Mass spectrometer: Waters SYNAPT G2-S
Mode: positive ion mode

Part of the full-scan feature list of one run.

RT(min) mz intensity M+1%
0.08 384.561 6.0e2 -
0.09 365.103 5.1e2 -
0.18 384.560 5.3e2 50
0.22 280.103 8.9e2 -
0.25 280.100 6.4e2 -
0.31 194.129 8.3e2 -
0.34 280.101 5.2e2 -
0.42 136.076 7.3e2 -
0.44 428.029 1.2e3 -
0.49 280.103 6.1e2 -
0.49 768.076 4.8e2 -
0.50 384.559 5.8e2 -
0.58 280.103 5.0e2 -
0.60 768.074 5.3e2 21
0.65 280.102 6.4e2 -
0.71 194.130 7.2e2 -
0.77 194.131 5.4e2 -
0.93 136.077 6.5e2 -
0.95 124.039 5.4e2 -
0.96 194.129 7.3e2 -
0.96 136.076 5.7e2 -
0.98 98.991 1.4e3 -
1.03 280.101 7.9e2 -
1.04 194.132 5.1e2 -
1.07 136.076 7.3e2 -
1.07 124.039 5.4e2 -
1.11 428.028 3.4e3 14
1.16 194.131 5.0e2 -
1.22 370.050 1.1e3 -
1.23 348.070 7.9e3 13
1.24 136.076 2.9e3 6
1.39 124.039 5.4e2 -
1.44 280.102 7.5e2 -
1.55 157.056 5.1e2 -
1.56 194.129 7.3e2 -
1.58 720.106 7.3e2 -
1.59 150.125 5.0e2 -
1.59 736.097 7.6e2 -
1.61 736.090 5.4e2 -
1.64 280.102 6.1e2 -
1.67 157.057 4.8e2 -
1.68 136.076 1.0e3 -
1.80 83.014 8.6e2 -
1.89 768.077 5.3e2 -
2.01 194.130 7.8e2 -
2.01 670.135 5.0e2 -
2.02 280.103 4.9e2 -
2.04 670.128 7.1e2 -
2.09 670.124 5.8e2 -
2.13 136.076 4.3e3 8
2.29 124.039 9.6e2 -
2.31 194.130 5.3e2 -
2.38 428.032 5.7e2 21
2.52 83.013 7.2e2 -
2.57 125.041 5.1e2 -
2.60 280.103 6.2e2 -
2.62 256.973 6.3e2 -
2.91 261.136 8.3e2 -
2.92 124.039 1.1e3 -
3.30 261.134 2.1e3 16
3.33 359.102 1.7e3 21
3.45 136.078 5.5e2 -
3.52 140.017 5.3e2 -
3.56 280.102 5.0e2 -
3.58 83.013 7.5e2 -
3.66 384.559 6.8e2 -
3.73 136.076 8.7e2 -
3.95 83.013 7.6e2 -
3.98 384.560 6.0e2 -
4.04 140.017 5.6e2 -
4.05 384.560 5.8e2 -
4.08 280.099 5.9e2 -
4.11 194.130 8.3e2 16
4.12 124.039 1.3e3 -
4.14 768.072 6.8e2 -
4.19 767.564 6.5e2 -
4.26 767.069 1.1e3 61
4.40 695.106 1.3e4 58
4.40 706.094 1.8e3 71
4.44 714.077 1.2e3 74
4.44 717.082 5.6e2 -
4.44 725.067 5.5e2 47
4.51 426.570 6.6e2 -
4.55 344.580 1.9e3 -
4.55 159.072 1.7e3 11
4.55 710.099 9.8e2 -
4.55 512.075 7.4e2 -
4.55 363.552 7.1e2 -
4.55 261.134 6.4e2 20
4.58 688.118 6.7e3 33
4.58 348.070 3.3e3 11
4.58 256.972 9.1e2 -
4.58 341.093 5.0e2 -
4.59 685.092 7.2e2 -
4.59 512.079 6.5e2 -
4.60 696.115 9.4e2 57
4.68 685.597 4.9e2 -
4.73 83.013 7.3e2 -
4.74 696.615 5.4e2 -
4.77 553.578 6.3e2 -
4.78 695.105 1.0e3 66
4.79 732.076 4.8e2 -
4.85 687.111 1.9e5 49
4.85 698.100 4.1e4 56
4.85 706.082 1.6e4 45
4.85 709.089 1.2e4 54
4.85 348.070 1.0e4 11
4.85 946.192 9.9e3 32
4.85 428.028 7.6e3 14
4.85 717.073 6.8e3 62
4.85 1026.149 5.4e3 37
4.85 136.076 3.9e3 -
4.85 720.076 3.2e3 28
4.85 728.060 2.8e3 70
4.85 519.212 9.8e2 -
4.85 725.052 9.4e2 52
4.85 736.041 8.3e2 56
4.85 844.135 8.3e2 31
4.85 690.113 7.6e2 -
4.85 473.076 6.8e2 -
4.85 955.743 6.3e2 -
4.85 599.168 6.0e2 -
4.85 951.092 5.6e2 -
4.85 465.749 5.2e2 -
4.88 458.422 9.8e2 -
4.88 739.046 9.2e2 65
4.88 958.081 5.5e2 -
4.91 522.603 4.8e3 36
4.91 473.620 2.0e3 49
4.91 533.593 1.8e3 -
4.91 731.067 8.2e2 -
4.95 541.575 6.7e2 -
4.98 111.107 4.9e2 -
5.01 363.073 3.8e3 -
5.01 341.093 3.6e3 -
5.01 379.045 6.6e2 -
5.01 385.050 5.4e2 -
5.06 686.097 1.2e3 79
5.08 686.103 1.7e3 56
5.18 703.095 2.4e3 76
5.18 407.173 9.4e2 27
5.19 417.599 2.1e3 36
5.20 834.152 6.8e2 37
5.22 513.599 1.8e3 52
5.22 348.069 1.5e3 16
5.23 670.109 5.2e2 -
5.35 768.074 6.6e2 -
5.40 140.016 8.5e2 -
5.41 261.136 6.5e2 -
5.44 687.117 8.0e2 -
5.47 418.570 1.8e3 -
5.48 98.991 5.2e3 -
5.49 194.129 7.3e2 -
5.49 836.093 6.9e2 46
5.50 768.075 1.2e3 36
5.51 437.541 5.7e2 -
5.52 419.071 5.5e2 -
5.55 140.016 1.0e3 -
5.59 194.131 5.6e2 -
5.76 419.577 5.1e2 -
5.77 136.076 6.5e2 -
5.77 428.028 1.1e3 -
5.77 384.560 7.2e2 -
5.80 261.135 5.7e2 -
5.83 301.123 5.7e2 -
5.84 124.040 1.0e3 -
5.89 126.037 5.0e2 -
5.90 280.102 5.0e2 -
6.04 194.131 5.1e2 -
6.05 768.080 5.5e2 -
6.14 517.674 6.1e2 43
6.15 194.129 9.8e2 -
6.15 327.202 5.7e2 -
6.21 271.207 8.2e2 22
6.21 136.077 5.6e2 -
6.21 140.016 8.6e2 -
6.32 124.045 9.5e2 -
6.34 194.139 9.1e2 -
6.34 517.699 5.2e2 48
6.41 150.134 5.6e2 -
6.43 768.113 1.2e3 -
6.45 280.117 7.0e2 -
6.45 371.242 6.4e2 -
6.55 384.579 8.4e2 -
6.58 280.114 5.7e2 -
6.59 98.995 5.0e3 -
6.60 83.017 7.9e2 -
6.60 256.982 6.2e2 -
6.62 275.067 1.0e3 32
6.64 517.702 6.4e2 -
6.65 384.577 7.6e2 -
6.76 432.290 5.3e2 -
6.77 415.268 5.9e2 -
6.81 136.083 6.4e2 -
6.81 443.596 6.2e2 57
6.86 256.984 6.8e2 -
6.89 759.219 5.8e2 -
6.93 476.315 6.6e2 -
7.03 476.321 6.5e2 -
7.06 280.114 4.8e2 -
